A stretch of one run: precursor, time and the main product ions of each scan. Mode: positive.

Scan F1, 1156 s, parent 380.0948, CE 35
{"peakList": [[177.137, 35], [209.039, 125], [251.060, 848], [305.060, 109], [311.924, 999]]}

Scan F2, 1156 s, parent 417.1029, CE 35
{"peakList": [[206.962, 242], [255.103, 737], [309.140, 238], [315.104, 204], [327.046, 196], [357.061, 205], [373.173, 226], [380.218, 209], [398.270, 999], [399.146, 390]]}

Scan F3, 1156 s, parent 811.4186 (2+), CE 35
{"peakList": [[666.064, 128], [680.099, 516], [681.029, 115], [723.059, 87], [736.584, 999], [737.477, 181], [788.115, 164], [1164.507, 156], [1165.540, 122], [1221.532, 71]]}

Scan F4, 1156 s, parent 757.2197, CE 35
{"peakList": [[287.168, 671], [415.292, 121], [433.153, 369], [449.132, 999], [491.227, 100], [576.829, 155], [594.436, 85], [595.154, 956], [610.908, 352], [653.044, 107]]}

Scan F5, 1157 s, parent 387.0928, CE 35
{"peakList": [[177.145, 123], [225.236, 280], [339.020, 176], [340.068, 149], [350.959, 947], [354.109, 753], [355.826, 489], [368.772, 759], [371.120, 272], [372.038, 999]]}

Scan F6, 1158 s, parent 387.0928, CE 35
{"peakList": [[177.104, 121], [225.137, 290], [339.011, 85], [339.990, 142], [351.033, 686], [354.083, 645], [355.993, 388], [368.844, 603], [370.877, 201], [371.896, 999]]}

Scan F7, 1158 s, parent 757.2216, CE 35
{"peakList": [[287.139, 684], [329.090, 58], [415.118, 133], [433.080, 249], [449.119, 908], [491.080, 106], [577.175, 73], [595.151, 999], [611.029, 368], [739.092, 40]]}

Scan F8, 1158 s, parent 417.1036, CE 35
{"peakList": [[170.196, 215], [176.108, 154], [254.807, 276], [261.285, 159], [370.827, 195], [375.408, 130], [394.742, 140], [398.232, 999], [399.082, 495], [402.270, 221]]}

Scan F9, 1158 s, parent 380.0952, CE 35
{"peakList": [[177.059, 32], [209.078, 74], [217.139, 51], [251.047, 639], [305.107, 82], [311.922, 999]]}

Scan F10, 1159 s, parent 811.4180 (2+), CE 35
{"peakList": [[665.770, 102], [666.560, 85], [680.089, 458], [681.050, 88], [722.985, 108], [736.607, 999], [737.607, 189], [788.196, 180], [1164.581, 166], [1165.543, 107]]}

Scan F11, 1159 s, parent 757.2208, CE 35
{"peakList": [[287.141, 782], [329.267, 109], [397.087, 57], [415.121, 117], [433.053, 209], [449.073, 999], [491.013, 92], [577.165, 152], [595.035, 839], [610.944, 390]]}

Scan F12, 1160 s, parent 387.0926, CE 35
{"peakList": [[177.187, 152], [225.195, 239], [338.856, 177], [339.988, 142], [351.010, 616], [354.109, 713], [355.917, 502], [368.848, 651], [371.093, 204], [371.897, 999]]}

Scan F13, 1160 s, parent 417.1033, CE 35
{"peakList": [[207.203, 540], [237.071, 416], [254.813, 197], [328.971, 188], [336.700, 175], [371.210, 316], [381.266, 213], [388.820, 182], [398.468, 999], [399.399, 331]]}

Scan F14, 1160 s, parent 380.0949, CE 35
{"peakList": [[208.992, 55], [217.158, 54], [250.959, 512], [305.062, 77], [311.965, 999]]}

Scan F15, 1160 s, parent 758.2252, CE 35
{"peakList": [[281.150, 477], [287.154, 550], [288.258, 553], [415.299, 246], [434.092, 300], [449.222, 573], [450.218, 916], [594.990, 386], [596.187, 999], [612.060, 479]]}

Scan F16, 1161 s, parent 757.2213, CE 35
{"peakList": [[287.093, 725], [329.168, 36], [415.198, 189], [433.164, 249], [449.038, 853], [491.174, 109], [577.234, 82], [594.993, 999], [610.271, 41], [610.904, 314]]}

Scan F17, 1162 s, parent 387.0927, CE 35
{"peakList": [[177.090, 256], [225.144, 299], [338.975, 135], [339.887, 195], [351.076, 787], [353.952, 882], [356.055, 532], [368.886, 999], [371.221, 294], [371.935, 885]]}

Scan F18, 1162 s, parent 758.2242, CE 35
{"peakList": [[281.136, 403], [287.039, 614], [288.268, 303], [434.259, 248], [449.093, 606], [450.034, 734], [595.267, 631], [596.120, 999], [611.059, 379], [612.076, 451]]}

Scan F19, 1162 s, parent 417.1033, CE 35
{"peakList": [[173.188, 425], [255.200, 667], [329.182, 751], [380.895, 470], [387.055, 264], [389.462, 304], [397.449, 380], [398.247, 981], [399.121, 999], [402.017, 324]]}

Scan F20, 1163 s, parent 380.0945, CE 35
{"peakList": [[209.002, 53], [217.197, 41], [251.025, 461], [305.120, 46], [311.926, 999]]}

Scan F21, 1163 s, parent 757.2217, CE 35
{"peakList": [[287.166, 848], [329.096, 72], [415.187, 121], [433.058, 222], [449.158, 999], [491.082, 157], [577.126, 164], [593.222, 40], [595.120, 982], [610.930, 405]]}

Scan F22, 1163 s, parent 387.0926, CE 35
{"peakList": [[207.125, 213], [225.127, 593], [333.195, 117], [339.998, 132], [351.066, 835], [353.903, 501], [355.978, 220], [368.994, 999], [371.206, 181], [372.039, 727]]}

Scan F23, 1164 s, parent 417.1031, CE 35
{"peakList": [[176.101, 288], [209.111, 256], [255.283, 310], [297.157, 188], [329.068, 447], [371.062, 401], [376.226, 216], [388.002, 388], [398.062, 999], [399.191, 775]]}

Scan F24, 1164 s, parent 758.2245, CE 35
{"peakList": [[281.127, 481], [287.288, 446], [288.101, 330], [449.014, 331], [450.141, 788], [595.124, 429], [596.207, 999], [611.153, 265], [612.106, 281], [739.759, 311]]}

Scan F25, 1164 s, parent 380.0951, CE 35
{"peakList": [[208.996, 56], [250.993, 378], [305.057, 44], [311.966, 999]]}

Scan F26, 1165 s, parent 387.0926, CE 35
{"peakList": [[177.153, 559], [207.129, 186], [225.126, 432], [333.125, 83], [351.074, 556], [354.004, 117], [356.019, 104], [369.070, 999], [370.799, 103], [371.900, 199]]}

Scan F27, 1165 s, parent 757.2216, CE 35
{"peakList": [[287.188, 999], [353.073, 140], [433.152, 159], [449.075, 905], [491.163, 253], [577.174, 180], [594.249, 209], [595.083, 862], [610.518, 231], [611.184, 311]]}

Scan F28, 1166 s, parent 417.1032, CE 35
{"peakList": [[188.164, 322], [206.958, 470], [268.205, 405], [300.975, 320], [347.086, 434], [367.112, 345], [373.411, 582], [386.737, 366], [398.252, 782], [399.160, 999]]}

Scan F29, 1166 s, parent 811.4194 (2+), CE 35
{"peakList": [[666.080, 117], [680.093, 496], [681.055, 95], [723.052, 77], [736.613, 999], [737.575, 155], [788.115, 174], [801.785, 73], [1164.580, 165], [1165.537, 95]]}

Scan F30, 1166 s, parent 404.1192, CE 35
{"peakList": [[177.162, 615], [202.151, 293], [290.023, 909], [291.142, 999], [304.871, 238], [330.030, 567], [330.917, 799], [362.121, 275], [377.052, 368], [386.859, 282]]}

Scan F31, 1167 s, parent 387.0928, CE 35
{"peakList": [[177.098, 135], [207.250, 161], [225.123, 546], [333.162, 99], [351.130, 577], [354.032, 83], [356.039, 77], [369.067, 999], [370.982, 42], [371.936, 127]]}

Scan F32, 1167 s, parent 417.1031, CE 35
{"peakList": [[207.002, 422], [253.856, 331], [301.011, 233], [328.175, 300], [328.940, 389], [357.299, 330], [359.261, 354], [398.341, 579], [399.295, 999], [400.665, 242]]}

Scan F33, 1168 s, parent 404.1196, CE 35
{"peakList": [[177.224, 862], [230.122, 246], [289.899, 453], [290.990, 999], [329.970, 358], [331.073, 427], [362.066, 294], [368.668, 192], [376.124, 476], [386.054, 385]]}

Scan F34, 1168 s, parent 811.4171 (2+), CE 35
{"peakList": [[666.626, 73], [680.091, 465], [680.972, 94], [723.048, 96], [736.582, 999], [737.514, 181], [788.086, 137], [793.627, 80], [1164.526, 146], [1165.553, 90]]}

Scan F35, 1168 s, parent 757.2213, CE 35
{"peakList": [[286.950, 642], [370.986, 187], [415.022, 202], [449.136, 467], [555.515, 181], [594.598, 180], [595.211, 999], [611.103, 425], [642.469, 255], [738.712, 367]]}

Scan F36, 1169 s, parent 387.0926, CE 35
{"peakList": [[123.083, 77], [177.045, 470], [207.243, 281], [225.198, 596], [333.148, 165], [351.229, 739], [354.038, 102], [355.963, 64], [369.168, 999], [372.043, 116]]}

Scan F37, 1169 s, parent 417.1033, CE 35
{"peakList": [[207.156, 421], [225.155, 443], [261.262, 491], [329.042, 773], [344.977, 411], [356.676, 963], [384.966, 559], [388.318, 805], [389.172, 519], [399.056, 999]]}

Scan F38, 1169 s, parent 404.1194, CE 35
{"peakList": [[177.103, 999], [202.193, 241], [289.751, 394], [291.032, 840], [318.981, 159], [329.981, 427], [330.992, 478], [362.054, 280], [376.147, 177], [386.204, 187]]}

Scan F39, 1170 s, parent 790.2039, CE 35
{"peakList": [[311.125, 371], [372.814, 256], [404.080, 999], [572.500, 406], [597.186, 352], [610.337, 537], [754.286, 291], [761.919, 456], [762.581, 291], [772.207, 717]]}

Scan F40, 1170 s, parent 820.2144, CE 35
{"peakList": [[666.755, 615], [680.598, 758], [723.561, 247], [729.000, 259], [737.550, 540], [745.358, 202], [778.580, 559], [787.440, 999], [801.929, 578], [811.030, 305]]}

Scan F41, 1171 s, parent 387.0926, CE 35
{"peakList": [[177.159, 474], [207.131, 229], [225.146, 563], [333.162, 113], [351.090, 640], [354.043, 125], [356.032, 78], [369.128, 999], [370.876, 66], [371.929, 147]]}

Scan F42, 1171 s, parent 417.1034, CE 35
{"peakList": [[289.110, 248], [329.118, 999], [359.241, 198], [360.293, 153], [367.204, 149], [372.970, 361], [389.044, 264], [397.904, 172], [399.117, 551], [400.160, 269]]}

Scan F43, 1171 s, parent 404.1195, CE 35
{"peakList": [[177.169, 999], [202.168, 112], [276.967, 96], [290.043, 196], [291.161, 512], [330.000, 114], [331.124, 233], [362.234, 149], [376.045, 110], [377.009, 136]]}

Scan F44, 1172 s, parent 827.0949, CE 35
{"peakList": [[405.066, 230], [422.910, 327], [440.790, 538], [596.767, 361], [614.827, 517], [616.756, 496], [634.946, 215], [772.759, 367], [790.800, 964], [808.805, 999]]}

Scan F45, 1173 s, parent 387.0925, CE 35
{"peakList": [[155.118, 242], [177.176, 114], [207.209, 230], [225.128, 999], [351.116, 642], [354.056, 405], [356.004, 265], [368.902, 638], [371.098, 165], [371.963, 640]]}

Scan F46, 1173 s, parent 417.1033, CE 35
{"peakList": [[177.185, 300], [258.325, 282], [328.948, 999], [357.282, 434], [373.171, 557], [374.158, 359], [386.922, 817], [389.144, 462], [398.331, 883], [399.209, 967]]}

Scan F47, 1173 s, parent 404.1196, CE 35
{"peakList": [[177.050, 741], [276.049, 184], [276.933, 304], [290.008, 608], [290.987, 999], [319.214, 289], [329.923, 690], [331.136, 626], [362.101, 388], [376.011, 297]]}

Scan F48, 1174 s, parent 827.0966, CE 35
{"peakList": [[422.972, 369], [440.881, 657], [598.894, 319], [614.902, 465], [616.962, 362], [634.961, 285], [772.836, 367], [790.785, 999], [808.215, 323], [808.850, 937]]}

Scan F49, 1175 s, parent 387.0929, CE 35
{"peakList": [[155.096, 203], [177.101, 214], [207.171, 246], [225.120, 999], [350.974, 791], [354.013, 759], [355.745, 479], [368.891, 959], [371.069, 148], [371.955, 822]]}

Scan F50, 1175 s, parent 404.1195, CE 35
{"peakList": [[177.084, 627], [230.196, 125], [277.148, 124], [290.002, 455], [290.976, 999], [330.011, 681], [331.074, 764], [362.148, 357], [376.859, 344], [386.020, 241]]}

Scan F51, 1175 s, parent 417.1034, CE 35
{"peakList": [[206.090, 449], [315.782, 440], [327.024, 813], [329.046, 746], [346.184, 530], [359.298, 861], [389.316, 471], [398.262, 999], [399.205, 985], [406.891, 517]]}

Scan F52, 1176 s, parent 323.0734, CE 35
{"peakList": [[105.055, 58], [151.989, 461], [193.977, 999], [249.102, 38], [306.072, 87]]}

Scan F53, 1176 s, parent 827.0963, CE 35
{"peakList": [[423.096, 434], [441.149, 432], [596.849, 354], [614.717, 545], [616.991, 572], [634.858, 303], [773.033, 409], [790.264, 531], [790.886, 999], [808.835, 879]]}

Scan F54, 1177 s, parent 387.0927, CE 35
{"peakList": [[155.152, 243], [207.212, 200], [225.171, 628], [338.894, 151], [350.953, 853], [354.020, 728], [355.946, 386], [368.857, 894], [370.859, 155], [371.893, 999]]}

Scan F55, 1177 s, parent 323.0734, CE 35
{"peakList": [[105.089, 53], [152.018, 510], [176.850, 30], [193.958, 999], [249.031, 44], [306.031, 113]]}

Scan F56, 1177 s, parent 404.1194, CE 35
{"peakList": [[177.151, 535], [276.995, 122], [289.968, 446], [290.962, 999], [318.830, 183], [330.114, 236], [331.069, 490], [362.073, 306], [376.140, 430], [377.062, 299]]}

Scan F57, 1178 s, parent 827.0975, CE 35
{"peakList": [[404.985, 263], [422.949, 325], [440.898, 519], [596.796, 264], [614.463, 223], [616.791, 400], [634.761, 279], [772.695, 341], [790.931, 736], [808.690, 999]]}

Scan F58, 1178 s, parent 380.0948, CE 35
{"peakList": [[188.102, 50], [234.034, 31], [251.040, 999], [304.985, 84], [311.920, 313]]}

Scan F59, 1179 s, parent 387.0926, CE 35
{"peakList": [[177.094, 110], [207.078, 173], [225.173, 401], [339.047, 92], [350.918, 678], [354.119, 718], [355.822, 338], [368.774, 700], [371.029, 251], [371.979, 999]]}

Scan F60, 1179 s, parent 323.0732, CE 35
{"peakList": [[104.985, 60], [152.022, 425], [194.029, 999], [249.073, 42], [306.173, 87]]}

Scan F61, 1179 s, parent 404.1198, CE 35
{"peakList": [[177.028, 999], [225.074, 119], [230.185, 91], [289.974, 253], [290.998, 464], [330.033, 272], [331.046, 381], [362.147, 173], [376.154, 166], [386.078, 171]]}

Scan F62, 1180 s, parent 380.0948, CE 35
{"peakList": [[188.080, 54], [251.076, 999], [305.010, 87], [312.077, 89]]}

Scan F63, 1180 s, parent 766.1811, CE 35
{"peakList": [[565.234, 428], [573.150, 384], [602.580, 491], [604.214, 855], [641.832, 432], [701.334, 426], [713.705, 999], [717.456, 715], [747.560, 391], [748.509, 568]]}

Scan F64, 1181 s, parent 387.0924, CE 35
{"peakList": [[225.147, 130], [350.993, 648], [354.051, 693], [355.883, 295], [357.041, 138], [368.027, 153], [368.953, 999], [371.385, 259], [372.031, 607], [373.343, 126]]}

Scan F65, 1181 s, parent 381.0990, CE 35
{"peakList": [[177.071, 33], [189.114, 52], [251.069, 632], [252.040, 999], [306.038, 120], [313.054, 79]]}

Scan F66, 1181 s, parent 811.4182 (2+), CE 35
{"peakList": [[666.096, 130], [680.094, 491], [680.995, 92], [723.092, 79], [736.595, 999], [737.498, 195], [788.119, 175], [801.740, 77], [1164.537, 164], [1165.528, 107]]}

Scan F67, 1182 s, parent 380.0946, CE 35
{"peakList": [[177.158, 30], [188.071, 57], [251.078, 999], [305.049, 85], [312.021, 38]]}

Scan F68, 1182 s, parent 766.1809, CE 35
{"peakList": [[361.046, 245], [417.147, 321], [462.056, 617], [469.383, 535], [574.363, 256], [588.137, 342], [604.109, 315], [614.301, 281], [651.355, 358], [748.018, 999]]}

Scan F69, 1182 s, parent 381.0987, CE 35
{"peakList": [[188.034, 36], [189.096, 43], [251.102, 553], [252.074, 999], [306.052, 105], [313.066, 43]]}

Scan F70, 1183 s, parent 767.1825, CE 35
{"peakList": [[433.008, 337], [508.520, 245], [588.704, 271], [604.939, 350], [610.931, 238], [611.843, 260], [622.721, 338], [676.495, 285], [723.982, 356], [748.829, 999]]}

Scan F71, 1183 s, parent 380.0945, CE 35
{"peakList": [[188.113, 38], [233.944, 32], [251.029, 999], [305.084, 97], [312.035, 35]]}

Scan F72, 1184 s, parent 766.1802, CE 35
{"peakList": [[288.950, 325], [433.925, 477], [522.911, 341], [547.680, 298], [554.423, 444], [585.362, 269], [603.695, 298], [627.635, 299], [730.093, 306], [748.111, 999]]}

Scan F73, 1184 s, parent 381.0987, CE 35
{"peakList": [[177.127, 32], [188.102, 39], [189.076, 36], [251.016, 580], [252.025, 999], [306.089, 100]]}

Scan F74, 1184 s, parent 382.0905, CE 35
{"peakList": [[190.090, 53], [251.024, 143], [252.208, 237], [253.032, 999], [307.004, 104]]}

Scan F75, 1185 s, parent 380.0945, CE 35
{"peakList": [[188.115, 41], [233.954, 36], [251.013, 999], [305.022, 85], [312.105, 31]]}

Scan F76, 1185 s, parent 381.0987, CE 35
{"peakList": [[189.154, 39], [251.079, 606], [252.088, 999], [306.046, 115], [312.936, 39], [363.183, 31]]}

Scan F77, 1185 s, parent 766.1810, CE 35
{"peakList": [[348.361, 874], [381.861, 797], [410.344, 854], [496.818, 731], [609.232, 830], [614.176, 749], [631.445, 711], [685.445, 990], [747.084, 948], [751.400, 999]]}

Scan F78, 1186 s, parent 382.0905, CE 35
{"peakList": [[190.007, 55], [251.066, 107], [252.092, 131], [253.034, 999], [307.027, 83]]}

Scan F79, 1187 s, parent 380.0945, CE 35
{"peakList": [[188.055, 52], [233.818, 39], [251.030, 999], [305.082, 90]]}

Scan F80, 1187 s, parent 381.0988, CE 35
{"peakList": [[177.093, 34], [188.010, 42], [189.088, 45], [234.899, 30], [251.068, 616], [252.065, 999], [306.135, 102], [313.018, 54]]}

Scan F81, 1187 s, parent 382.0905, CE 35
{"peakList": [[190.116, 47], [251.066, 144], [252.173, 218], [253.042, 999], [307.103, 92], [313.957, 49]]}

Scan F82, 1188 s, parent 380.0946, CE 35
{"peakList": [[188.115, 44], [233.783, 35], [251.030, 999], [305.050, 101], [311.985, 54]]}

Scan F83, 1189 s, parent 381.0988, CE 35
{"peakList": [[188.037, 44], [188.982, 39], [234.947, 35], [251.070, 638], [252.054, 999], [305.195, 40], [306.058, 133], [312.079, 31], [313.055, 92]]}

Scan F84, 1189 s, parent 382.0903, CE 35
{"peakList": [[190.057, 58], [251.098, 125], [252.155, 224], [253.051, 999], [307.142, 86], [313.999, 99]]}

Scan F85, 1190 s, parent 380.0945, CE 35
{"peakList": [[188.103, 52], [250.991, 999], [304.953, 95], [311.945, 90]]}

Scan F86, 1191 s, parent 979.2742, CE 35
{"peakList": [[355.185, 763], [371.244, 577], [559.346, 475], [575.377, 607], [593.364, 999], [654.658, 828], [813.543, 648], [817.035, 627], [849.774, 854], [961.064, 834]]}

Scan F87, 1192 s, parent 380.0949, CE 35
{"peakList": [[188.100, 59], [233.968, 34], [251.056, 999], [305.059, 88], [311.890, 250]]}

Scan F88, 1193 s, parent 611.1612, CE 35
{"peakList": [[287.080, 369], [397.301, 100], [398.269, 214], [448.375, 143], [449.125, 999], [578.354, 52]]}

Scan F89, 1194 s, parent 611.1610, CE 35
{"peakList": [[287.084, 377], [397.249, 68], [398.229, 144], [449.074, 999], [578.358, 57]]}

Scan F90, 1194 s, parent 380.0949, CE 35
{"peakList": [[188.028, 59], [251.139, 999], [305.005, 94], [311.909, 349]]}

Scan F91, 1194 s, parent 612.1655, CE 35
{"peakList": [[195.176, 59], [287.108, 503], [288.110, 153], [397.220, 132], [398.191, 243], [399.221, 314], [448.441, 212], [449.224, 999], [450.212, 695], [579.270, 119]]}

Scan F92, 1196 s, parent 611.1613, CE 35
{"peakList": [[195.145, 33], [287.054, 388], [397.364, 102], [398.287, 225], [399.278, 42], [448.328, 151], [449.075, 999], [450.339, 35], [578.256, 70]]}

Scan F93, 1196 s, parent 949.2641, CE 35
{"peakList": [[311.104, 315], [339.037, 309], [449.027, 999], [563.013, 447], [611.136, 455], [625.136, 395], [626.380, 524], [786.741, 791], [787.983, 306], [790.575, 400]]}

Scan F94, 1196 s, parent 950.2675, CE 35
{"peakList": [[287.206, 140], [449.010, 159], [611.123, 277], [626.017, 324], [786.844, 525], [787.899, 999], [913.161, 114], [918.984, 120], [931.795, 129], [932.524, 241]]}

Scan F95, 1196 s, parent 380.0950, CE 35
{"peakList": [[188.098, 48], [251.052, 999], [305.137, 94], [312.068, 569]]}

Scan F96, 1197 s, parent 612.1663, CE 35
{"peakList": [[287.090, 565], [288.073, 220], [397.212, 227], [398.361, 478], [399.251, 500], [448.539, 270], [449.193, 926], [450.110, 999], [451.259, 90], [579.198, 266]]}

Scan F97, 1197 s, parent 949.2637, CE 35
{"peakList": [[339.261, 445], [361.258, 580], [563.127, 623], [611.141, 865], [786.717, 999], [787.339, 441], [912.093, 522], [913.061, 528], [930.978, 740], [932.470, 456]]}

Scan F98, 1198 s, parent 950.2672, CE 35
{"peakList": [[287.189, 276], [339.116, 386], [449.167, 365], [610.964, 771], [626.122, 221], [768.816, 206], [786.421, 141], [787.035, 999], [788.097, 665], [931.003, 386]]}

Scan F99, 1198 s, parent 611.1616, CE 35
{"peakList": [[195.058, 58], [287.123, 374], [397.240, 201], [398.266, 429], [399.350, 60], [437.194, 53], [448.448, 367], [449.184, 999], [450.269, 62], [578.331, 149]]}

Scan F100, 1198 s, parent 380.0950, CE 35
{"peakList": [[188.046, 51], [251.058, 999], [305.024, 87], [311.900, 910]]}

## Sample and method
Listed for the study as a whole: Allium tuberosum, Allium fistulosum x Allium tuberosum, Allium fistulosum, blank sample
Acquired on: LTQ-FT (Thermo Fisher Scientific)
Sample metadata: tissue: leaf; cultivar: Nakamidori; organism: Allium fistulosum x Allium tuberosum
Data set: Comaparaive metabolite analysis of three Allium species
